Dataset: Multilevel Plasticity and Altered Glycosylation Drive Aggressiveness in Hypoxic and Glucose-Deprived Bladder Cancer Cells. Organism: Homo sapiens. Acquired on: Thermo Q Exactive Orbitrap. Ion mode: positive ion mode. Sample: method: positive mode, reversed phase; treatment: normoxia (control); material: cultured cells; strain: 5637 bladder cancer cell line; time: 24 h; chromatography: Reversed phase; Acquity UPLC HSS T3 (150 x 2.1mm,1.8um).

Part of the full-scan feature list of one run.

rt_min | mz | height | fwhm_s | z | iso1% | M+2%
13.89 | 90.0749 | 6.9e4 | 282 | - | - | -
13.92 | 81.0177 | 6.6e4 | 206 | - | - | -
13.92 | 538.1621 | 6.1e4 | 27 | - | - | -
13.92 | 207.1590 | 4.9e4 | 19 | - | - | -
13.94 | 136.0034 | 1.1e5 | 12 | - | - | -
13.94 | 137.1069 | 5.7e4 | 67 | - | - | -
13.94 | 549.4132 | 5.4e4 | 5 | - | - | -
13.94 | 153.1274 | 5.1e4 | 16 | - | - | -
13.96 | 419.3152 | 1.7e5 | 51 | - | - | -
13.96 | 578.4987 | 4.9e4 | 25 | - | - | -
13.96 | 495.4566 | 4.5e4 | 17 | - | - | -
13.98 | 527.4028 | 9.2e4 | 7 | - | - | -
13.98 | 147.9838 | 5.7e4 | 25 | - | - | -
13.98 | 532.4869 | 5.6e4 | 66 | - | - | -
13.98 | 229.1992 | 5.5e4 | 12 | - | - | -
13.98 | 534.5028 | 5.3e4 | 51 | - | - | -
13.98 | 482.4049 | 4.9e4 | 17 | - | - | -
14.00 | 150.0429 | 5.0e4 | 9 | - | - | -
14.00 | 101.0795 | 4.5e4 | 51 | - | - | -
14.00 | 199.1301 | 4.4e4 | 23 | - | - | -
14.03 | 553.5366 | 8.2e4 | 285 | - | - | -
14.03 | 174.0664 | 5.1e4 | 33 | - | - | -
14.03 | 463.4130 | 4.5e4 | 9 | - | - | -
14.03 | 580.4623 | 4.2e4 | 12 | - | - | -
14.05 | 136.0319 | 1.4e5 | 12 | - | - | -
14.05 | 505.3894 | 7.9e4 | 9 | - | - | -
14.05 | 138.0909 | 4.1e4 | 21 | - | - | -
14.07 | 86.0970 | 6.3e4 | 12 | - | - | -
14.07 | 136.0410 | 6.1e4 | 37 | - | - | -
14.07 | 772.5821 | 5.9e4 | 43 | - | - | -
14.07 | 560.5479 | 4.9e4 | 38 | - | - | -
14.09 | 85.0848 | 7.0e4 | 170 | - | - | -
14.09 | 114.0591 | 4.7e4 | 33 | - | - | -
14.09 | 153.1274 | 4.6e4 | 8 | - | - | -
14.09 | 189.1101 | 4.6e4 | 12 | - | - | -
14.09 | 440.4246 | 4.4e4 | 19 | - | - | -
14.12 | 702.2116 | 7.8e4 | 5 | - | - | -
14.12 | 804.5514 | 7.3e4 | 102 | - | - | -
14.12 | 621.5434 | 5.7e4 | 122 | - | - | -
14.12 | 136.0342 | 5.7e4 | 9 | - | - | -
